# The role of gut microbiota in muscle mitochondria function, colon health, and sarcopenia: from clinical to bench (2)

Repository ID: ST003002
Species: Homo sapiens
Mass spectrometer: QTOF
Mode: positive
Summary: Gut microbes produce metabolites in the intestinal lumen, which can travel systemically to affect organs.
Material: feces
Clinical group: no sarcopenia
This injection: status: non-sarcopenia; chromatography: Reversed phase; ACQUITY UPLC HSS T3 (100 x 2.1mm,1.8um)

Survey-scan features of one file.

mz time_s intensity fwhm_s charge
305.303 547 2.1e3 13 -
304.300 548 1.3e4 13 -
104.993 549 1.1e3 79 -
358.368 552 2.0e3 6 1
425.341 556 1.2e3 3 1
501.355 556 2.3e3 3 1
443.351 556 1.8e3 4 1
227.125 558 4.9e3 82 1
185.115 558 3.0e3 80 -
510.355 561 2.4e3 4 1
353.269 567 6.5e3 3 1
375.251 567 8.1e3 3 1
335.258 567 2.8e3 4 1
301.141 574 1.0e3 4 -
441.261 575 2.6e3 3 1
431.315 575 1.2e3 4 -
419.279 575 1.0e3 4 -
399.287 585 8.2e3 2 1
359.295 585 1.6e3 3 -
897.489 585 1.4e3 3 1
415.260 585 9.2e2 2 -
349.274 589 1.3e3 7 -
283.263 591 1.9e3 4 1
345.238 592 1.9e3 4 -
457.292 595 1.1e3 3 -
227.125 597 4.9e3 48 1
185.115 597 2.5e3 53 -
427.245 599 9.3e2 4 -
445.367 601 9.7e2 18 1
600.467 604 1.2e3 7 1
321.240 605 4.1e3 4 1
343.222 605 1.2e3 4 -
281.247 605 1.1e3 4 -
299.258 606 9.8e2 4 -
556.441 606 1.6e3 7 1
455.334 606 1.0e3 5 -
512.415 607 2.0e3 6 1
468.389 609 2.2e3 7 1
473.344 609 1.1e3 7 -
424.363 612 1.5e3 7 -
429.318 612 1.4e3 7 1
501.355 613 1.4e3 5 1
419.278 615 1.4e3 8 1
395.256 615 1.0e3 3 -
536.164 618 1.3e3 23 1
280.263 621 1.1e3 3 -
441.297 621 2.5e3 3 1
433.331 623 1.0e3 4 -
441.261 624 3.2e3 3 1
403.284 624 1.8e3 3 -
404.290 624 1.4e3 3 1
600.416 627 1.6e3 12 -
539.265 627 9.1e2 3 -
537.249 629 1.5e3 4 1
550.257 629 1.5e3 3 1
658.509 635 1.4e3 9 1
570.457 639 3.6e3 8 -
614.483 639 2.5e3 9 -
531.386 640 1.2e3 8 -
571.460 640 1.2e3 8 -
526.431 642 4.9e3 8 1
560.368 642 1.2e3 12 -
538.386 644 8.5e3 10 1
487.360 644 1.9e3 9 -
482.405 644 5.1e3 9 1
443.334 646 3.0e3 9 1
438.379 646 4.4e3 8 1
394.352 647 2.4e3 9 1
367.284 647 1.7e3 3 1
399.308 647 1.7e3 8 1
256.263 650 1.4e3 3 -
551.264 651 1.1e3 3 -
600.417 653 5.8e3 3 1
531.273 656 1.9e3 3 1
850.249 657 1.3e3 8 -
851.249 658 1.2e3 8 1
654.331 659 1.6e3 3 1
600.416 662 2.2e3 4 1
282.279 663 7.0e3 4 1
369.298 667 1.1e3 4 -
628.498 667 1.0e3 11 1
550.256 668 9.1e2 3 -
584.472 669 1.5e3 11 -
540.446 670 1.9e3 11 -
496.420 671 2.2e3 11 -
452.394 672 2.1e3 11 1
297.279 672 9.1e2 3 -
408.368 673 1.4e3 11 1
457.349 677 1.5e3 11 1
313.273 681 1.0e3 3 -
227.125 683 1.5e3 25 -
593.275 688 1.7e4 3 1
592.267 688 4.0e3 4 -
427.358 692 1.3e4 3 1
445.367 692 3.0e3 4 1
485.360 693 7.2e3 3 1
338.342 694 6.7e3 5 1
455.314 696 1.2e3 4 -
227.125 698 1.5e3 6 -
445.367 701 2.0e3 4 1
593.275 709 1.2e3 3 1
536.165 719 1.9e3 21 -
529.889 722 1.3e3 4 1
584.422 723 1.1e3 3 1
185.115 724 2.1e3 5 -
227.125 724 3.5e3 4 1
107.967 724 1.9e3 3 -
80.948 724 9.8e2 3 -
130.109 724 9.2e2 3 -
104.107 725 8.7e3 3 1
268.999 726 2.4e4 2 1
104.993 726 1.3e4 3 -
186.995 726 7.3e3 3 -
433.005 726 5.3e3 2 -
351.002 726 5.2e3 2 -
515.007 726 3.7e3 2 -
284.973 726 5.8e3 2 -
344.985 727 3.0e3 2 -
360.958 727 1.3e3 2 -
262.982 727 4.9e3 2 -
420.971 728 2.2e3 3 -
322.990 728 2.1e3 2 -
180.979 728 6.0e3 16 -
240.987 728 3.9e3 3 1
124.025 728 2.7e3 3 -
282.013 728 1.1e3 3 -
82.998 728 9.6e2 3 -
338.968 729 8.9e3 9 1
398.976 729 1.8e3 2 -
256.965 730 7.2e4 3 1
98.976 730 4.7e4 6 1
414.954 730 1.9e4 3 1
140.002 730 1.2e4 6 1
572.942 730 6.0e3 3 1
157.975 730 4.5e3 9 -
496.956 730 3.5e3 5 1
157.018 730 3.3e3 9 -
297.991 730 2.7e3 4 -
730.931 730 1.4e3 2 -
260.957 730 1.4e3 6 -
315.006 730 1.2e3 4 -
432.926 730 1.2e3 5 -
654.944 730 1.2e3 5 -
158.997 730 1.1e3 13 -
274.937 730 3.1e3 5 1
159.970 732 1.5e3 8 -
262.982 736 2.5e3 11 -
185.115 739 2.7e3 20 -
104.993 739 1.2e3 10 -
163.133 747 1.5e3 16 -
180.979 749 1.5e3 12 -
136.922 769 1.0e3 26 -
177.948 771 1.8e3 26 -
105.954 781 1.6e3 34 -
103.956 782 3.5e3 45 -
98.962 798 1.2e3 20 -
98.963 813 1.2e3 2 -
